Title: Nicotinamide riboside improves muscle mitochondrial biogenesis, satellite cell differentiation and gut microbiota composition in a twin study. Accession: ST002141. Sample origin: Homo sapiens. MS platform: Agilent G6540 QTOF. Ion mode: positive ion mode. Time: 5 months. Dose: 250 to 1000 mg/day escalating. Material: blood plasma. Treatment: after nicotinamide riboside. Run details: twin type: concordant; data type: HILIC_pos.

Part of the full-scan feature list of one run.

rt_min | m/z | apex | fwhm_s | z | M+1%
3.29 | 326.040 | 4.4e2 | 4 | - | -
3.30 | 1216.421 | 2.3e3 | 7 | 1 | 39
3.30 | 460.769 | 2.0e3 | 9 | - | -
3.30 | 628.692 | 1.8e3 | 7 | - | -
3.30 | 1382.342 | 1.6e3 | 7 | - | -
3.30 | 1298.382 | 1.3e3 | 6 | - | -
3.30 | 183.006 | 1.1e3 | 4 | - | -
3.30 | 1174.442 | 1.1e3 | 6 | - | -
3.30 | 1173.441 | 8.0e2 | 6 | - | -
3.30 | 921.558 | 7.0e2 | 6 | - | -
3.30 | 1005.521 | 6.9e2 | 6 | - | -
3.30 | 357.240 | 6.8e2 | 9 | - | -
3.30 | 189.051 | 6.7e2 | 4 | - | -
3.30 | 1596.246 | 4.2e2 | 5 | - | -
3.31 | 1468.305 | 2.3e3 | 6 | - | -
3.31 | 1130.458 | 2.0e3 | 6 | 1 | 58
3.31 | 1214.420 | 1.8e3 | 6 | 1 | 56
3.31 | 429.298 | 1.4e3 | 9 | - | -
3.31 | 1385.342 | 9.8e2 | 6 | 1 | 124
3.31 | 1341.364 | 6.5e2 | 6 | - | -
3.31 | 1304.376 | 5.0e2 | 5 | - | -
3.31 | 548.366 | 4.9e2 | 10 | - | -
3.31 | 838.600 | 4.5e2 | 4 | - | -
3.31 | 1052.495 | 4.4e2 | 6 | - | -
3.31 | 884.569 | 4.0e2 | 5 | - | -
3.31 | 1256.400 | 3.7e2 | 6 | - | -
3.32 | 712.652 | 2.2e3 | 7 | - | -
3.32 | 1300.383 | 2.0e3 | 6 | 1 | 42
3.32 | 473.325 | 1.2e3 | 8 | 1 | 35
3.32 | 1554.265 | 1.1e3 | 6 | 1 | 34
3.32 | 882.574 | 1.0e3 | 7 | - | -
3.32 | 1510.286 | 5.9e2 | 6 | - | -
3.32 | 1551.266 | 5.9e2 | 6 | - | -
3.32 | 462.768 | 5.7e2 | 7 | - | -
3.32 | 635.413 | 4.9e2 | 10 | - | -
3.32 | 1136.458 | 4.2e2 | 5 | - | -
3.32 | 592.389 | 4.1e2 | 7 | - | -
3.32 | 1383.845 | 3.9e2 | 3 | 1 | 91
3.32 | 1509.287 | 3.8e2 | 5 | - | -
3.33 | 1466.306 | 1.0e3 | 6 | 1 | 86
3.33 | 489.319 | 1.0e3 | 9 | - | -
3.33 | 577.370 | 7.6e2 | 7 | - | -
3.33 | 1259.397 | 7.2e2 | 6 | 1 | 72
3.33 | 1426.325 | 6.2e2 | 6 | - | -
3.33 | 1175.438 | 5.8e2 | 5 | - | -
3.33 | 635.420 | 5.4e2 | 6 | - | -
3.33 | 1344.359 | 4.5e2 | 6 | - | -
3.34 | 1218.419 | 1.2e3 | 7 | - | -
3.34 | 376.807 | 9.5e2 | 7 | - | -
3.34 | 1090.482 | 9.1e2 | 6 | 1 | 74
3.34 | 1299.388 | 8.9e2 | 6 | - | -
3.34 | 1469.303 | 8.3e2 | 6 | 1 | 139
3.34 | 517.351 | 8.2e2 | 8 | - | -
3.34 | 605.401 | 6.0e2 | 4 | - | -
3.34 | 922.559 | 5.1e2 | 5 | - | -
3.34 | 665.423 | 4.0e2 | 4 | - | -
3.35 | 374.808 | 2.1e3 | 7 | - | -
3.35 | 503.335 | 1.8e3 | 9 | - | -
3.35 | 294.844 | 1.4e3 | 4 | - | -
3.35 | 1552.269 | 1.4e3 | 6 | - | -
3.35 | 1047.501 | 1.1e3 | 7 | - | -
3.35 | 445.292 | 1.0e3 | 9 | - | -
3.35 | 401.266 | 9.2e2 | 9 | - | -
3.35 | 1006.518 | 8.6e2 | 5 | 1 | 67
3.35 | 1089.481 | 7.2e2 | 6 | - | -
3.35 | 1550.267 | 7.0e2 | 6 | - | -
3.35 | 1511.284 | 6.9e2 | 4 | 1 | 55
3.35 | 1383.347 | 6.8e2 | 6 | - | -
3.35 | 1300.886 | 4.8e2 | 5 | 2 | 177
3.35 | 1387.343 | 4.7e2 | 6 | 1 | 103
3.35 | 430.305 | 4.7e2 | 4 | - | -
3.35 | 126.921 | 4.3e2 | 5 | - | -
3.35 | 1593.246 | 4.3e2 | 4 | 1 | 151
3.36 | 415.283 | 2.2e3 | 9 | 1 | 27
3.36 | 1384.344 | 2.0e3 | 6 | - | -
3.36 | 1342.362 | 8.6e2 | 6 | - | -
3.36 | 533.345 | 6.9e2 | 9 | - | -
3.36 | 291.850 | 6.8e2 | 7 | - | -
3.36 | 1257.406 | 6.4e2 | 4 | - | -
3.36 | 1425.323 | 6.4e2 | 6 | - | -
3.36 | 543.735 | 5.6e2 | 3 | - | -
3.36 | 621.393 | 5.5e2 | 6 | - | -
3.36 | 1088.473 | 4.6e2 | 5 | - | -
3.37 | 459.309 | 2.1e3 | 8 | 1 | 38
3.37 | 547.360 | 1.3e3 | 7 | - | -
3.37 | 546.728 | 1.1e3 | 7 | - | -
3.37 | 591.386 | 9.4e2 | 9 | - | -
3.37 | 561.376 | 6.3e2 | 7 | - | -
3.37 | 881.574 | 6.3e2 | 6 | - | -
3.37 | 630.691 | 6.1e2 | 6 | - | -
3.37 | 277.104 | 4.4e2 | 8 | - | -
3.38 | 784.585 | 9.4e2 | 3 | - | -
3.38 | 504.338 | 6.5e2 | 7 | - | -
3.38 | 621.400 | 4.6e2 | 5 | - | -
3.39 | 371.256 | 2.0e3 | 9 | - | -
3.39 | 194.118 | 1.8e3 | 4 | - | -
3.39 | 125.107 | 1.5e3 | 7 | - | -
3.39 | 212.143 | 9.0e2 | 7 | - | -
3.40 | 130.159 | 1.9e3 | 7 | - | -
3.40 | 129.102 | 6.2e2 | 5 | - | -
3.41 | 840.641 | 2.0e3 | 2 | - | -
3.41 | 878.505 | 1.3e3 | 2 | - | -
3.41 | 880.502 | 1.2e3 | 3 | - | -
3.41 | 857.572 | 1.2e3 | 2 | - | -
3.41 | 903.427 | 1.1e3 | 3 | - | -
3.41 | 1012.068 | 1.1e3 | 4 | - | -
3.41 | 922.359 | 9.9e2 | 4 | - | -
3.41 | 926.352 | 8.7e2 | 4 | - | -
3.41 | 945.284 | 8.1e2 | 4 | - | -
3.41 | 1002.079 | 7.0e2 | 3 | - | -
3.41 | 920.362 | 6.9e2 | 4 | - | -
3.41 | 962.222 | 5.7e2 | 3 | - | -
3.41 | 237.233 | 5.6e2 | 4 | - | -
3.41 | 1229.872 | 4.9e2 | 2 | - | -
3.41 | 856.220 | 4.5e2 | 2 | - | -
3.42 | 1010.071 | 2.1e3 | 3 | - | -
3.42 | 1006.078 | 2.1e3 | 4 | - | -
3.42 | 338.688 | 2.0e3 | 15 | - | -
3.42 | 838.641 | 1.9e3 | 2 | - | -
3.42 | 861.567 | 1.6e3 | 2 | - | -
3.42 | 796.781 | 1.5e3 | 2 | - | -
3.42 | 836.643 | 1.5e3 | 2 | - | -
3.42 | 1004.081 | 1.4e3 | 3 | - | -
3.42 | 859.572 | 1.4e3 | 2 | - | -
3.42 | 819.710 | 1.3e3 | 2 | - | -
3.42 | 710.348 | 1.2e3 | 4 | - | -
3.42 | 815.714 | 1.2e3 | 4 | - | -
3.42 | 924.357 | 1.0e3 | 3 | - | -
3.42 | 863.566 | 1.0e3 | 2 | - | -
3.42 | 784.281 | 1.0e3 | 3 | - | -
3.42 | 364.341 | 9.4e2 | 6 | - | -
3.42 | 884.495 | 9.3e2 | 2 | - | -
3.42 | 987.144 | 9.2e2 | 3 | - | -
3.42 | 943.287 | 9.1e2 | 4 | - | -
3.42 | 966.215 | 8.5e2 | 3 | - | -
3.42 | 964.218 | 7.9e2 | 4 | - | -
3.42 | 782.282 | 7.8e2 | 4 | - | -
3.42 | 899.430 | 7.2e2 | 4 | - | -
3.42 | 968.212 | 7.1e2 | 4 | - | -
3.42 | 482.558 | 7.0e2 | 4 | - | -
3.42 | 989.140 | 6.6e2 | 3 | - | -
3.42 | 905.427 | 6.6e2 | 4 | - | -
3.42 | 312.326 | 5.9e2 | 6 | - | -
3.42 | 1231.869 | 5.8e2 | 2 | - | -
3.42 | 333.300 | 5.6e2 | 2 | - | -
3.42 | 1307.803 | 5.4e2 | 2 | - | -
3.42 | 991.140 | 5.0e2 | 4 | - | -
3.42 | 181.133 | 4.9e2 | 5 | - | -
3.42 | 1158.615 | 4.2e2 | 2 | - | -
3.42 | 409.373 | 3.9e2 | 4 | - | -
3.43 | 1008.075 | 2.3e3 | 4 | - | -
3.43 | 376.298 | 2.2e3 | 4 | - | -
3.43 | 188.826 | 2.0e3 | 15 | - | -
3.43 | 116.891 | 1.7e3 | 4 | - | -
3.43 | 410.624 | 1.6e3 | 9 | - | -
3.43 | 560.486 | 1.5e3 | 6 | - | -
3.43 | 558.487 | 1.4e3 | 4 | - | -
3.43 | 636.415 | 1.2e3 | 5 | - | -
3.43 | 55.990 | 1.1e3 | 4 | - | -
3.43 | 634.417 | 9.7e2 | 4 | - | -
3.43 | 166.087 | 9.1e2 | 5 | - | -
3.43 | 600.464 | 8.6e2 | 5 | - | -
3.43 | 414.617 | 8.5e2 | 11 | - | -
3.43 | 706.352 | 8.3e2 | 4 | - | -
3.43 | 340.685 | 8.3e2 | 12 | - | -
3.43 | 708.349 | 8.2e2 | 4 | - | -
3.43 | 786.277 | 8.1e2 | 5 | - | -
3.43 | 959.966 | 7.9e2 | 3 | - | -
3.43 | 632.420 | 7.8e2 | 5 | - | -
3.43 | 638.410 | 6.5e2 | 6 | - | -
3.43 | 91.966 | 5.8e2 | 4 | - | -
3.43 | 497.428 | 5.1e2 | 5 | - | -
3.43 | 947.283 | 4.9e2 | 4 | - | -
3.43 | 970.211 | 4.2e2 | 4 | - | -
3.43 | 520.337 | 3.8e2 | 6 | - | -
3.44 | 334.694 | 1.7e3 | 14 | - | -
3.44 | 484.556 | 1.7e3 | 4 | - | -
3.44 | 486.553 | 1.6e3 | 6 | - | -
3.44 | 412.621 | 1.6e3 | 5 | - | -
3.44 | 410.622 | 1.4e3 | 6 | - | -
3.44 | 408.626 | 1.2e3 | 4 | - | -
3.44 | 488.550 | 1.2e3 | 6 | - | -
3.44 | 562.484 | 1.2e3 | 4 | - | -
3.44 | 712.345 | 8.3e2 | 4 | - | -
3.44 | 564.479 | 7.9e2 | 6 | - | -
3.44 | 1014.065 | 7.7e2 | 3 | - | -
3.44 | 190.823 | 7.4e2 | 6 | - | -
3.45 | 500.284 | 7.1e2 | 3 | - | -
3.45 | 453.396 | 5.4e2 | 6 | - | -
3.46 | 71.037 | 1.2e3 | 4 | - | -
3.46 | 266.752 | 4.7e2 | 13 | - | -
3.49 | 73.035 | 5.7e2 | 5 | - | -
3.52 | 225.035 | 1.3e3 | 8 | - | -
3.52 | 260.072 | 6.3e2 | 8 | - | -
3.52 | 880.494 | 3.8e2 | 4 | - | -
3.54 | 336.322 | 1.7e3 | 10 | - | -
3.54 | 994.096 | 7.2e2 | 9 | - | -
3.54 | 271.974 | 7.2e2 | 6 | - | -
3.54 | 227.031 | 6.7e2 | 5 | - | -
3.54 | 212.147 | 6.4e2 | 5 | - | -
